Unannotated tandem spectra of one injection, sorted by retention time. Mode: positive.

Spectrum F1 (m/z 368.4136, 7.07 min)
368.4146:100 232.0641:15 106.0508:14 109.0653:11 258.1186:9 165.0715:9 340.2243:9 196.0976:8 343.1715:8 111.0831:8 310.2871:7 351.3177:6 310.1541:5 364.1959:5 344.1776:5 350.3272:4

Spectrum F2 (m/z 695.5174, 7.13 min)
320.1365:100 302.1196:28 321.1397:27 246.1332:18 256.1203:15 312.2813:15 376.1996:13 693.5209:13 115.0454:12 156.1151:12 245.8588:12 274.1742:12 199.0373:11 309.2606:11 506.3281:11 275.1368:10 150.0732:10 157.9289:10 278.1691:10 551.3344:10 148.0873:10 377.2017:10

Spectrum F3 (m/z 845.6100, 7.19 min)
184.0495:100 845.6000:46 349.1204:28 279.0736:24 297.0837:22 298.0868:21 182.1013:18 183.1013:15 641.5810:15 774.5275:14 787.5564:13 789.5733:13 757.5158:12 842.5291:12 183.0701:12 158.9397:12 171.8634:12 185.0577:12 156.1049:11 342.1555:11 110.0355:11 165.0893:11

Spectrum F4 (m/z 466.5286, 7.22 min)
466.5280:100 270.2979:5 109.0700:4 85.0642:3 244.2476:3 358.8667:3 113.1065:3 148.0076:3 102.0549:3 189.9984:3 97.0669:2 226.2350:2 98.0726:2 154.0946:2 227.9938:2 422.3136:2 177.1031:2 214.2307:2 352.3138:2 212.2159:2 242.2646:2 283.2991:2

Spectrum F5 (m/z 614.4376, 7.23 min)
614.4392:100 502.3070:29 300.0521:19 177.0872:17 276.1141:16 205.1167:15 373.0783:13 124.0471:12 176.0410:12 249.1149:11 293.0386:11 281.0875:11 337.1094:11 220.0814:11 356.0587:11 449.2052:11 329.0712:11 251.1682:10 313.2584:10 593.4662:10 606.2565:10 250.1327:10

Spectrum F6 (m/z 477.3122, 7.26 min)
477.3101:100 256.2466:72 228.2109:59 153.0281:57 365.1837:48 284.2793:47 347.1641:43 291.0997:38 348.1710:25 193.0220:22 251.0398:20 98.9508:19 372.1722:19 88.0354:18 98.0607:18 288.1648:18 186.8678:18 457.2674:18 192.1556:17 256.1072:17 256.2814:17 292.1031:17

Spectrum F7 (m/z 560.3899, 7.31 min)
560.3906:100 448.2568:59 197.0587:46 500.3655:34 236.1098:34 254.1192:22 388.2426:20 558.3699:19 216.0826:19 255.1127:18 389.2414:16 449.2619:16 425.6909:14 208.1146:14 310.3136:13 110.0734:13 75.8816:12 337.2211:12 237.1285:12 198.0631:12 133.0333:12 238.1159:12

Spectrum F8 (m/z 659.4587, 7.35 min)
495.2603:100 551.3250:58 439.1916:36 292.1389:31 607.3859:30 643.2880:23 177.0677:18 293.1431:17 599.4300:16 486.2716:15 552.3165:14 89.0234:14 267.0682:13 546.3060:12 274.1278:11 124.0558:11 187.0717:10 598.4015:10 310.1507:10 247.1158:9 269.1280:9 133.0563:9

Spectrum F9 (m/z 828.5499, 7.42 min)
184.0498:100 165.0867:46 166.0724:41 185.0527:9 148.0606:8 828.5541:8 124.0587:8 163.0720:7 382.1662:7 826.6423:7 641.5657:6 167.0740:6 334.1495:6 774.5328:6 206.8720:5 163.9824:5 826.6848:5 438.4906:5 562.4133:5 325.0988:5 140.9195:4 236.8951:4

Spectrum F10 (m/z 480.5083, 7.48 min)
480.5065:100 222.0928:18 256.2458:15 176.0833:14 228.2114:13 194.0966:10 148.0842:8 240.1043:8 167.0814:7 88.0379:6 111.0119:5 242.2638:5 243.2719:4 478.5328:4 257.2541:4 212.1030:3 157.1527:3 227.1956:3 223.0994:3 475.4171:3 271.3214:3 122.0771:3

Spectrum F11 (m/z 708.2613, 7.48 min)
667.2341:100 708.2597:44 669.2356:41 663.4488:39 668.2371:32 607.3905:15 608.3936:10 685.2599:8 663.5140:7 667.3159:7 687.2403:7 671.2307:7 368.8697:7 670.2401:7 644.5356:7 643.5169:6 199.1887:6 686.2518:6 352.7052:6 666.2914:6 253.1947:5 705.5245:5

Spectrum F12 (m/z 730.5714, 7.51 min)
339.2759:100 392.2816:49 340.2843:42 589.5449:27 686.5016:24 265.2359:21 135.0898:20 307.2906:19 686.4483:19 121.0709:17 688.4360:16 337.0877:16 216.9016:15 337.2610:14 355.2715:14 122.0738:13 206.1744:12 307.7503:12 97.0335:12 85.0605:12 175.1057:12 590.6219:12

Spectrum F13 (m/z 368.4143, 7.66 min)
368.4118:100 117.0418:18 128.9218:14 181.0352:12 175.9248:11 124.0591:10 268.2487:10 326.3214:10 181.0620:9 325.3166:9 284.2801:9 320.2910:9 324.3192:9 243.1449:8 324.1451:8 294.0805:7 310.2032:7 327.1227:5

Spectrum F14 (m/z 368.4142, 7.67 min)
368.4131:100 44.9163:12 345.9023:12 306.8126:11 170.9499:10 195.9554:10 324.3062:10 213.0680:10 156.0355:9 282.2991:9 76.0999:9 211.0732:9 214.0908:9 335.1391:8 125.0611:8 209.0733:7 309.1432:6 364.7311:6 331.0754:5 312.1144:5 366.3997:5

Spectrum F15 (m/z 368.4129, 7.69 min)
368.4168:100 87.9440:13 187.0065:13 321.3452:11 213.0913:11 282.3026:11 124.0581:10 148.0559:10 134.9696:10 166.9623:10 162.0230:9 365.0047:9 325.3167:7 99.8589:5

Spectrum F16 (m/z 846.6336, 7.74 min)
184.0490:100 789.5846:17 846.6321:13 285.9550:10 605.5503:9 787.5554:9 433.8292:9 839.9350:8 256.9476:8 348.0276:8 168.0429:8 808.0065:8 240.0699:8 662.7042:8 185.0584:7 130.9845:7 641.5721:7 267.2499:7 406.3299:7 303.9948:7 337.0962:7 426.9377:7

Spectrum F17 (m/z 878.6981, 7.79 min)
184.0502:100 603.5273:29 876.6903:18 605.5380:18 878.7061:18 185.0519:17 140.0382:12 875.7070:12 578.6193:11 810.5819:11 576.6985:11 460.9901:11 130.0690:10 478.3257:10 591.7957:10 96.8826:9 226.9319:9 539.4072:9 194.2475:9 604.5354:9 317.0472:9 335.0408:9

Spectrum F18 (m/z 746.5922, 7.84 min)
184.0490:100 605.5467:15 194.9881:11 104.0735:10 124.9689:10 376.8310:8 552.8095:8 667.2275:8 687.1051:8 482.8493:8 613.6544:8 368.2018:8 469.6610:8 416.8198:7 467.5223:7 239.2175:7 310.3020:7 339.7881:7 541.7460:7 336.3521:7 366.1257:7 577.5773:7

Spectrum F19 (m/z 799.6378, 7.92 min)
184.0521:100 124.9697:11 185.0531:10 54.0744:10 183.2354:10 429.1671:10 629.5437:10 258.0962:10 226.9259:9 594.8851:9 667.6570:9 391.1191:9 522.6958:9 262.2393:9 219.1486:9 335.9147:9 755.7009:9 135.9855:9 475.3304:9 589.1244:9 692.5611:9 140.0392:8

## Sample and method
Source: Homo sapiens
Acquired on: maXis
Study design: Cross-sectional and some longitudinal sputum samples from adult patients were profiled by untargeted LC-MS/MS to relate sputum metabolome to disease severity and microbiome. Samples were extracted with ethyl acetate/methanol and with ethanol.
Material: mouth rinse
Method: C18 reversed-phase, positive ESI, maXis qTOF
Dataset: Cross Sectional CF Sputum Samples
Keywords: cystic fibrosis, sputum
